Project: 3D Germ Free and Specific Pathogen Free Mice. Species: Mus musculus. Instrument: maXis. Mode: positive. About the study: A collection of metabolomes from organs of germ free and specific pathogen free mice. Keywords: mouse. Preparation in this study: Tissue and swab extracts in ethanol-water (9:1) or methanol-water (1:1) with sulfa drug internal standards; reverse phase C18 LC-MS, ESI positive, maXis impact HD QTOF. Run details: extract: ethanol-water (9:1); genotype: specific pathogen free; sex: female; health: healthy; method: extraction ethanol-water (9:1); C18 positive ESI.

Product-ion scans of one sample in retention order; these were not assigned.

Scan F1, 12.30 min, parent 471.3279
471.331 100, 469.423 7, 469.390 12, 468.338 8, 465.066 9, 451.373 8, 435.762 8, 406.309 11,
352.000 12, 344.222 8, 343.220 10, 317.294 16, 309.241 12, 279.115 8, 277.076 14, 242.285 13,
226.143 12, 90.978 14

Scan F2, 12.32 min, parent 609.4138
609.417 100, 588.886 12, 588.374 21, 571.293 10, 463.210 10, 451.777 14, 411.308 11, 369.214 14,
331.184 11, 319.208 11, 282.273 14, 255.061 14, 240.968 11, 239.237 10, 204.983 10, 200.945 10,
178.097 12, 176.071 11

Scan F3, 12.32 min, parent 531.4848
531.487 100, 529.371 11, 473.163 10, 429.324 10, 381.810 10, 270.981 9, 227.953 10, 226.949 19,
222.973 9, 200.953 12, 184.891 8, 177.064 8, 170.967 9, 168.894 10, 163.002 13, 158.964 20,
135.006 11, 90.975 10

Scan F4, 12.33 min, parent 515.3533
515.355 100, 469.348 13, 469.314 14, 424.958 12, 408.792 11, 381.798 14, 367.212 10, 361.002 12,
332.999 16, 305.070 11, 284.279 12, 255.048 10, 252.878 11, 184.888 11, 176.062 18, 158.967 11,
151.001 13, 82.947 11

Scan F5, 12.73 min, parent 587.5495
587.548 100, 551.004 13, 519.129 15, 305.164 13, 295.190 13, 291.232 13, 287.988 15, 270.978 14,
253.881 16, 248.879 13, 226.951 29, 222.977 12, 216.922 12, 159.966 12, 158.961 14, 97.068 24,
90.985 14, 48.041 14

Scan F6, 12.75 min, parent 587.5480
587.548 100, 575.058 13, 553.835 12, 313.946 12, 294.955 12, 272.053 12, 270.985 14, 268.966 13,
226.949 27, 226.011 15, 219.917 13, 218.920 14, 216.926 18, 195.099 13, 179.072 15, 176.060 13,
158.966 26, 148.036 14

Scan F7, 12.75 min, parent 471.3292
471.331 100, 442.388 12, 368.199 10, 311.317 12, 287.105 11, 262.979 9, 250.985 9, 212.873 13,
208.930 10, 208.884 11, 206.889 11, 185.884 11, 184.888 12, 162.055 12, 159.065 9, 158.962 10,
134.999 13, 80.959 12

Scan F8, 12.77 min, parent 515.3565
515.360 100, 415.817 17, 409.787 15, 371.240 24, 338.081 15, 310.824 15, 284.264 17, 269.992 16,
264.986 20, 257.270 16, 256.263 25, 242.851 19, 219.924 16, 215.866 15, 190.875 17, 176.064 16,
140.976 17, 130.846 15

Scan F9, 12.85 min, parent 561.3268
561.327 100, 559.518 53, 559.380 57, 525.267 12, 515.318 29, 475.329 14, 367.712 11, 357.131 11,
322.925 13, 228.956 11, 226.949 21, 198.916 13, 183.066 10, 180.109 13, 167.068 12, 163.000 19,
158.962 12, 90.976 12

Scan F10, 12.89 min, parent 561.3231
561.326 79, 559.512 100, 559.381 40, 515.315 34, 425.135 13, 387.227 12, 386.308 11, 384.139 15,
357.137 13, 355.238 13, 282.270 14, 226.952 11, 200.956 12, 196.988 15, 190.967 16, 184.885 14,
158.967 12, 124.086 11

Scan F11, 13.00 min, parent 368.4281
368.427 100, 349.344 5, 326.340 3, 325.327 2, 324.374 5, 324.325 22, 312.752 7, 230.128 3,
189.114 6, 184.195 3, 170.997 3, 116.059 7, 86.097 7

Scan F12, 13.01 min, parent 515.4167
513.518 20, 513.446 23, 512.520 21, 469.311 24, 453.790 21, 449.208 16, 444.820 17, 336.844 28,
285.271 19, 284.301 21, 283.260 29, 256.261 26, 186.151 21, 154.059 22, 143.018 100, 117.019 18,
115.085 18, 89.006 41

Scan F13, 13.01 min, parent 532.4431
530.325 11, 483.400 16, 471.806 11, 409.797 15, 354.823 10, 334.812 13, 330.226 16, 329.224 13,
309.072 11, 261.195 10, 180.040 12, 161.033 11, 158.971 10, 145.015 14, 143.018 100, 133.036 12,
115.023 20, 89.004 34

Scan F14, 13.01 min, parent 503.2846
503.286 100, 501.699 8, 501.377 9, 501.334 17, 463.278 10, 458.179 9, 457.282 37, 437.247 9,
411.307 9, 385.009 11, 381.207 8, 367.070 7, 349.165 8, 300.865 7, 244.974 14, 241.106 27,
225.845 9, 172.106 8

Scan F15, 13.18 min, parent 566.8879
479.162 10, 369.994 11, 314.104 11, 310.312 12, 294.933 11, 268.819 10, 251.272 14, 238.948 11,
228.957 10, 227.026 10, 226.952 91, 187.114 12, 184.888 13, 176.137 14, 158.963 100, 130.914 13,
90.978 69, 46.998 12
